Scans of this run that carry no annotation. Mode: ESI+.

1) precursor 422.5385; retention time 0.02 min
ms2 <- data.frame(m_z = c(415.9747, 267.9549, 247.9339, 149.0116, 134.9928, 131.0016, 112.9913),
  I = c(10, 12, 9, 48, 13, 100, 12))

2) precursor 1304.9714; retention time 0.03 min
ms2 <- data.frame(m_z = c(1304.9619, 713.9538, 712.9544, 711.9522, 711.9030, 704.9649, 703.9586, 702.9611, 701.9599, 685.9499, 684.9537, 683.9584, 644.0156),
  I = c(15, 7, 5, 18, 2, 4, 52, 14, 100, 8, 3, 16, 4))

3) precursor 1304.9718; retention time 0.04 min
ms2 <- data.frame(m_z = c(1304.9724, 726.9694, 713.9506, 711.9601, 704.9614, 703.9612, 702.9677, 701.9623, 685.9520, 684.9516, 683.9509, 681.9527, 643.9993, 226.9508),
  I = c(23, 2, 7, 18, 11, 53, 16, 100, 10, 4, 33, 3, 4, 3))

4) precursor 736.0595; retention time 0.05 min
ms2 <- data.frame(m_z = c(646.0132, 645.0144, 644.0099, 623.0263, 622.0322, 602.0233, 377.0155, 167.0231, 149.0111, 131.0009, 115.0363),
  I = c(3, 17, 100, 3, 33, 5, 9, 3, 5, 18, 15))

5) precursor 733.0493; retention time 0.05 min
ms2 <- data.frame(m_z = c(645.0123, 644.0104, 641.0100, 623.0261, 622.0279, 602.0299, 377.0165, 167.0232, 149.0129, 131.0009, 115.0356),
  I = c(10, 100, 3, 4, 32, 6, 17, 7, 15, 15, 18))

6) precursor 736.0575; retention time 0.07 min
ms2 <- data.frame(m_z = c(646.0204, 645.0097, 644.0107, 623.0306, 622.0311, 602.0237, 540.0074, 377.0178, 167.0238, 149.0110, 131.0020, 115.0367),
  I = c(2, 15, 100, 7, 45, 4, 3, 16, 3, 10, 16, 11))

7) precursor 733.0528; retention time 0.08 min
ms2 <- data.frame(m_z = c(645.0145, 644.0119, 623.0414, 622.0285, 602.0247, 397.0221, 377.0182, 328.9952, 167.0253, 149.0123, 131.0029, 115.0359, 112.9913),
  I = c(10, 100, 8, 47, 4, 3, 17, 2, 3, 8, 21, 15, 3))

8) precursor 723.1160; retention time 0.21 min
ms2 <- data.frame(m_z = c(623.0287, 622.0287, 608.8750, 540.8917, 498.9029, 472.9003, 430.9102, 421.0734, 420.8817, 382.9265, 380.8916, 362.9296, 355.0611, 353.0754, 352.8983, 344.8695, 336.9271, 313.0690, 288.9223, 285.0989, 272.9486, 271.0735, 248.9400, 246.9458, 242.9247, 226.9518, 219.0826, 216.9226, 204.1791, 203.1787, 200.9522, 158.9633, 108.9531, 106.9493, 102.0916, 90.9763),
  I = c(13, 84, 6, 6, 6, 8, 12, 6, 8, 8, 5, 9, 7, 5, 7, 6, 25, 5, 15, 17, 6, 10, 5, 15, 8, 100, 7, 8, 7, 16, 20, 46, 5, 5, 85, 21))

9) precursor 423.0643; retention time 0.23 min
ms2 <- data.frame(m_z = c(367.1115, 366.1086, 365.1059, 204.0560, 203.0528, 185.0424),
  I = c(3, 12, 100, 5, 68, 26))

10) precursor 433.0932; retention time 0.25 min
ms2 <- data.frame(m_z = c(367.1040, 366.1074, 365.1070, 203.0526, 185.0419, 127.0392, 90.0562),
  I = c(5, 11, 100, 75, 29, 8, 5))

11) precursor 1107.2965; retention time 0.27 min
ms2 <- data.frame(m_z = c(825.1349, 823.1390, 765.1813, 481.0225, 425.0620, 424.0681, 423.0645, 367.1114, 366.1093, 365.1061),
  I = c(3, 3, 5, 2, 15, 7, 48, 3, 13, 100))

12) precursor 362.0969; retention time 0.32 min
ms2 <- data.frame(m_z = c(279.0388, 261.0284, 219.0182, 204.0562, 203.0526, 201.0071, 200.0444, 191.0392, 189.0071, 185.0416, 182.9960, 182.0335, 170.9961, 158.9968, 127.0392),
  I = c(3, 6, 5, 4, 100, 3, 3, 5, 2, 29, 2, 2, 4, 5, 5))

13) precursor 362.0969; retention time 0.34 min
ms2 <- data.frame(m_z = c(279.0389, 261.0269, 219.0184, 204.0560, 203.0526, 201.0053, 200.0436, 191.0380, 185.0424, 182.9967, 170.9963, 158.9956, 127.0396, 85.0284),
  I = c(3, 6, 4, 3, 100, 3, 2, 3, 26, 2, 3, 3, 4, 2))

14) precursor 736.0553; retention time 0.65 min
ms2 <- data.frame(m_z = c(646.0107, 645.0165, 644.0107, 623.0316, 622.0264, 602.0152, 377.0161, 365.0965, 223.1691, 167.0238, 149.0123, 131.0013, 115.0369),
  I = c(3, 14, 100, 8, 25, 4, 8, 3, 2, 3, 5, 12, 12))

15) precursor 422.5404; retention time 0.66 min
ms2 <- data.frame(m_z = c(393.9642, 365.1069, 331.9497, 311.9521, 261.0246, 203.0522, 185.0415, 149.0121, 131.0015),
  I = c(19, 100, 11, 13, 17, 31, 18, 42, 67))

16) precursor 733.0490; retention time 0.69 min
ms2 <- data.frame(m_z = c(645.0180, 644.0111, 623.0298, 622.0251, 602.0231, 377.0183, 365.1039, 167.0220, 149.0114, 131.0007, 115.0368),
  I = c(16, 100, 7, 35, 3, 10, 6, 4, 8, 18, 17))

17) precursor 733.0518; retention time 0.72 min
ms2 <- data.frame(m_z = c(645.0152, 644.0110, 623.0297, 622.0302, 602.0157, 539.9997, 386.0178, 377.0176, 365.1062, 167.0240, 149.0125, 131.0027, 115.0371),
  I = c(12, 100, 5, 44, 3, 4, 4, 9, 5, 4, 8, 11, 25))

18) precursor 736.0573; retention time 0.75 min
ms2 <- data.frame(m_z = c(645.0112, 644.0096, 623.0337, 622.0270, 602.0203, 377.0191, 365.1046, 149.0128, 131.0025, 115.0366, 112.9906),
  I = c(11, 100, 5, 28, 3, 8, 3, 4, 8, 11, 2))

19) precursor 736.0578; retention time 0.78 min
ms2 <- data.frame(m_z = c(646.0072, 645.0116, 644.0087, 623.0314, 622.0283, 602.0238, 386.0284, 377.0121, 149.0125, 131.0008, 115.0367),
  I = c(2, 8, 100, 6, 28, 2, 2, 7, 8, 15, 13))

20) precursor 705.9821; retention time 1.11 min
ms2 <- data.frame(m_z = c(705.9832, 645.0094, 644.0120, 643.9459, 622.0341, 602.0151, 582.0175, 84.9597),
  I = c(20, 19, 100, 5, 5, 7, 5, 5))

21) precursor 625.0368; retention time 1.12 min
ms2 <- data.frame(m_z = c(623.0322, 622.0289, 558.0160, 540.0064, 477.9902, 475.9952, 455.9878, 393.9712),
  I = c(18, 100, 4, 11, 4, 2, 2, 3))

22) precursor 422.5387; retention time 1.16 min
ms2 <- data.frame(m_z = c(167.0235, 149.0132, 132.0026, 131.0019, 112.9901, 98.9755),
  I = c(10, 13, 7, 100, 12, 11))

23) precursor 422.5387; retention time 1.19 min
ms2 <- data.frame(m_z = c(393.9733, 365.1071, 261.0291, 167.0165, 149.0136, 131.0020, 112.9930, 82.9813),
  I = c(11, 11, 11, 13, 35, 100, 25, 13))

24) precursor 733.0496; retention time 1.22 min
ms2 <- data.frame(m_z = c(645.0143, 644.0108, 623.0272, 622.0272, 386.0270, 377.0144, 149.0130, 131.0013, 115.0368),
  I = c(11, 100, 4, 40, 3, 8, 7, 22, 11))

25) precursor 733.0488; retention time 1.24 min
ms2 <- data.frame(m_z = c(645.0091, 644.0098, 641.5091, 624.0400, 623.0358, 622.0289, 602.0287, 377.0150, 167.0230, 149.0129, 132.0054, 131.0015, 115.0360, 112.9901),
  I = c(11, 100, 2, 3, 5, 48, 5, 11, 3, 16, 3, 23, 13, 4))

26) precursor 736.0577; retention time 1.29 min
ms2 <- data.frame(m_z = c(646.0107, 645.0093, 644.0114, 623.0316, 622.0298, 602.0201, 377.0146, 223.0450, 167.0213, 149.0141, 131.0010, 115.0371),
  I = c(3, 12, 100, 7, 57, 5, 13, 2, 4, 8, 26, 16))

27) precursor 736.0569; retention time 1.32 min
ms2 <- data.frame(m_z = c(646.0150, 645.0122, 644.0105, 623.0248, 622.0280, 602.0297, 377.0191, 167.0241, 149.0123, 131.0021, 115.0364),
  I = c(2, 15, 100, 7, 36, 5, 11, 3, 12, 19, 17))

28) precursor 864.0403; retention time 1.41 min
ms2 <- data.frame(m_z = c(622.0258, 247.1043, 245.0186, 244.0203, 243.0190, 242.0358, 227.0042, 226.0161, 225.0092, 215.0280, 197.0161, 145.0752),
  I = c(7, 19, 43, 6, 100, 6, 7, 5, 24, 14, 8, 6))

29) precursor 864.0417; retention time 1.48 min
ms2 <- data.frame(m_z = c(261.0303, 246.0224, 245.0177, 244.0278, 243.0200, 242.0363, 227.0083, 225.0098, 215.0228, 145.0766, 90.9787),
  I = c(16, 5, 39, 15, 100, 9, 13, 23, 7, 10, 5))

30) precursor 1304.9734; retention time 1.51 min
ms2 <- data.frame(m_z = c(1304.9688, 713.9554, 711.9562, 704.9581, 703.9585, 702.9620, 701.9598, 685.9516, 684.9449, 683.9491, 644.0134),
  I = c(15, 11, 20, 7, 42, 13, 100, 14, 6, 29, 3))

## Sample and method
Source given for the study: food metagenome
Mass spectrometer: maXis
Study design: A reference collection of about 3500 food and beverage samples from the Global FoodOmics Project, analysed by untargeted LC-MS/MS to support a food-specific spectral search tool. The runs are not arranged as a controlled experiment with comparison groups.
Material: food and beverage
Extract: ethanol
Method: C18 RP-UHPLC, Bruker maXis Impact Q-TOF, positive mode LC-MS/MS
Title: Global Foodomics dataset 3500
Keywords: food
